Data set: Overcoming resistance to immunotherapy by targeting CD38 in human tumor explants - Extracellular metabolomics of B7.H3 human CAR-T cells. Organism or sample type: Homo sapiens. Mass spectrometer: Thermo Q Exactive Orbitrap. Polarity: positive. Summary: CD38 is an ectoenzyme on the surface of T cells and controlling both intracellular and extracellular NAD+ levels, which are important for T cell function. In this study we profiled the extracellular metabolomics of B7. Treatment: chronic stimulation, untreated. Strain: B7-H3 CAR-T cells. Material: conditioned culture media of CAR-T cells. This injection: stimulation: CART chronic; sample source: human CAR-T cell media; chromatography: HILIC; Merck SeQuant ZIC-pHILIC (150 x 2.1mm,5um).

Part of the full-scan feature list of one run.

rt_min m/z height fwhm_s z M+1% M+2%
4.78 230.158 8.5e5 14 - - -
4.78 88.076 8.4e5 20 - - -
4.78 197.075 8.0e5 17 - - -
4.78 352.942 5.8e5 26 - - -
4.78 293.113 5.5e5 24 - - -
4.78 290.087 3.9e5 11 - - -
4.78 464.162 3.7e5 14 - - -
4.78 490.175 3.6e5 8 - - -
4.80 166.093 3.7e6 16 - - -
4.80 120.076 3.0e6 8 - - -
4.80 128.053 1.7e6 30 - - -
4.80 353.099 1.4e6 26 - - -
4.80 247.092 9.1e5 24 - - -
4.80 270.109 5.4e5 21 - - -
4.80 377.105 5.2e5 22 - - -
4.82 120.076 3.1e6 8 - - -
4.82 166.076 1.8e6 16 - - -
4.82 199.085 1.6e6 37 - - -
4.82 155.118 6.7e5 32 - - -
4.82 174.113 6.4e5 17 - - -
4.82 353.294 4.9e5 28 - - -
4.82 411.124 4.8e5 21 - - -
4.82 347.103 3.9e5 10 - - -
4.82 278.114 3.8e5 6 - - -
4.84 166.143 2.2e6 6 - - -
4.84 597.206 1.5e6 14 1 36 -
4.84 120.116 1.5e6 6 - - -
4.84 307.111 1.3e6 52 - - -
4.84 728.211 1.0e6 20 - - -
4.84 347.083 7.9e5 11 - - -
4.84 404.218 7.6e5 24 - - -
4.84 172.116 7.2e5 39 - - -
4.84 105.070 6.2e5 21 - - -
4.84 506.208 4.5e5 7 - - -
4.86 227.085 3.7e6 18 - - -
4.86 331.109 3.0e6 62 1 36 -
4.86 250.092 2.6e6 26 - - -
4.86 325.155 2.3e6 9 - - -
4.86 298.115 1.7e6 20 - - -
4.86 268.134 1.4e6 18 - - -
4.86 77.039 1.3e6 14 - - -
4.86 119.073 1.1e6 17 - - -
4.86 263.121 1.0e6 33 - - -
4.86 102.047 1.0e6 11 - - -
4.86 124.085 9.3e5 11 - - -
4.86 329.093 8.9e5 30 - - -
4.86 229.082 7.3e5 22 - - -
4.86 707.227 3.7e5 8 - - -
4.86 377.117 3.6e5 16 - - -
4.88 705.226 2.4e6 20 - - -
4.88 311.123 2.2e6 24 1 25 -
4.88 91.054 1.9e6 14 - - -
4.88 210.050 1.8e6 20 - - -
4.88 148.076 1.1e6 16 - - -
4.88 79.054 7.1e5 18 - - -
4.88 347.137 7.0e5 22 - - -
4.88 267.078 6.4e5 25 - - -
4.88 311.160 5.3e5 7 - - -
4.88 444.127 3.9e5 18 - - -
4.90 207.113 2.9e6 18 - - -
4.90 727.209 2.4e6 20 - - -
4.90 132.053 8.7e5 14 - - -
4.90 481.176 7.8e5 28 - - -
4.90 187.144 7.4e5 14 - - -
4.92 128.101 3.4e6 18 - - -
4.92 550.198 2.1e6 14 1 35 -
4.92 353.135 2.0e6 9 - - -
4.92 166.144 1.9e6 13 - - -
4.92 120.116 1.5e6 16 - - -
4.92 120.047 1.3e6 16 - - -
4.92 120.088 1.1e6 18 - - -
4.92 152.108 1.0e6 20 - - -
4.92 128.107 4.3e5 13 - - -
4.94 230.114 2.6e6 18 - - -
4.94 560.207 2.4e6 16 1 33 -
4.94 114.037 2.3e6 18 - - -
4.94 217.064 1.1e6 23 - - -
4.94 518.196 8.7e5 21 - - -
4.94 356.125 7.0e5 28 - - -
4.94 178.118 6.9e5 9 - - -
4.94 177.103 6.3e5 30 - - -
4.94 139.070 5.9e5 23 - - -
4.94 169.084 5.6e5 15 - - -
4.94 162.039 5.5e5 25 - - -
4.94 88.278 5.4e5 34 - - -
4.94 158.090 5.3e5 23 - - -
4.94 93.070 3.6e5 18 - - -
4.96 174.058 1.5e6 29 - - -
4.96 158.093 7.4e5 22 - - -
4.96 147.085 5.6e5 37 - - -
4.98 140.082 1.1e6 10 - - -
4.98 136.087 6.8e5 8 - - -
4.98 687.215 4.6e5 14 - - -
4.98 139.087 4.6e5 18 - - -
4.98 182.093 4.3e5 22 - - -
4.98 123.067 3.6e5 7 - - -
4.99 395.127 2.6e6 30 1 28 -
4.99 151.098 6.7e5 6 - - -
4.99 120.095 5.3e5 17 - - -
4.99 166.065 4.5e5 8 - - -
